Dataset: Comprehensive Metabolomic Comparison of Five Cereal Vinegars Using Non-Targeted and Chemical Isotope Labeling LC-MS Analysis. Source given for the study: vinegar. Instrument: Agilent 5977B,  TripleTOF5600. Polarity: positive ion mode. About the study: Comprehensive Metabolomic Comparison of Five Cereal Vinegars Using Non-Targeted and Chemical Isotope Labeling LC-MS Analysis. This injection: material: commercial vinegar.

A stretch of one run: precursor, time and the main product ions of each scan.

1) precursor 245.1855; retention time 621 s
M/Z,int
55.0582,31
57.0618,4
72.0833,100
146.1180,26

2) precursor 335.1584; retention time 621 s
M/Z,int
70.0670,100
107.0500,4
120.0808,23
132.0839,4
148.0793,4
149.0210,3
149.0606,3
169.0875,4
198.1097,4
217.1019,11
217.1381,15
238.1067,30
261.1146,6
272.1120,6
293.1077,11
335.1565,47

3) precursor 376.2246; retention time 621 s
M/Z,int
69.0731,15
70.0685,19
86.0976,90
130.0646,5
132.1018,12
150.0617,15
151.0686,6
154.0125,11
176.0607,12
184.0593,21
187.0959,3
199.1745,100
226.1290,7
227.1789,46
244.1446,11
263.1413,15
263.1584,11
272.0708,15
313.1561,12
330.1263,16
358.1169,9
358.1462,9

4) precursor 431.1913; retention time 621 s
M/Z,int
70.0669,35
120.0808,20
171.1433,3
173.0912,100
186.0920,7
213.1232,5
231.1098,15
431.1924,6

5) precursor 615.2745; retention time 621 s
M/Z,int
70.0667,7
182.0812,6
245.1887,9
279.1334,29
323.0936,5
337.1552,3
358.1815,22
376.1874,100
597.2656,8
597.2901,5
615.2793,9

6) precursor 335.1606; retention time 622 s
M/Z,int
70.0679,100
120.0811,29
156.0727,4
181.0901,6
193.0776,6
217.1328,9
238.0929,5
238.1095,34
263.1444,5
272.1077,4
291.1397,6
300.0998,10
335.1619,18

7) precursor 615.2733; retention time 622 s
M/Z,int
70.0689,9
177.0619,3
182.0870,3
245.1916,6
261.1232,10
263.1318,4
279.1322,32
323.1007,5
358.1667,8
358.1863,13
376.1868,100
540.1932,3
597.2742,3
597.2915,5

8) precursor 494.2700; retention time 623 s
M/Z,int
70.0709,8
86.1000,15
164.1044,8
183.1505,9
201.1190,9
222.0998,21
230.1337,27
251.1243,11
251.1367,6
251.1519,15
269.1740,21
281.1537,23
291.1317,11
297.1373,18
299.1627,8
307.0730,11
327.1502,14
410.1915,10
410.2082,13
410.2308,100
422.2405,10
440.2292,49
440.2520,25
458.2141,7
476.1908,10
476.2524,10
476.2755,7
494.2762,43

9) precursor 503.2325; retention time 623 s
M/Z,int
70.0668,28
71.0687,5
84.0457,8
129.0649,6
212.1038,6
218.1374,4
240.0976,6
259.1493,4
262.3198,5
263.1398,78
264.1422,100
292.1319,4

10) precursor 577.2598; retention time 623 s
M/Z,int
70.0651,10
86.0995,8
120.0799,14
129.0948,15
136.0752,14
195.1533,25
229.1515,14
263.1420,29
279.1692,15
288.1259,11
297.1426,12
306.1130,31
309.1377,12
315.1566,12
316.1245,36
334.1675,12
342.1736,12
349.1527,13
373.1499,50
444.2179,64
444.2366,28
446.1206,9
472.2142,100
478.2579,10
478.2719,15
559.2193,35
559.2794,16
560.2529,11

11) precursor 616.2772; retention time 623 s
M/Z,int
70.0689,26
120.0820,10
185.1645,15
204.1000,11
217.1326,11
244.1283,100
245.1153,9
245.1264,12
279.1397,50
280.1285,9
280.1403,12
292.1319,13
301.1407,10
337.1500,14
358.1681,21
376.1940,70
377.1899,45
380.1440,15
389.1503,15
391.1983,51
393.1919,15
501.2428,17
526.1833,34
598.2260,27
598.2761,23
598.3032,18
599.2612,73
599.2982,36

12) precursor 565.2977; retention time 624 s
M/Z,int
70.0670,7
213.1255,3
229.1542,42
240.0929,4
325.0614,5
326.2087,100
337.1469,5
351.0874,3
361.0767,3
391.0820,4
409.0891,5
427.0974,10
529.1259,3
547.1537,6
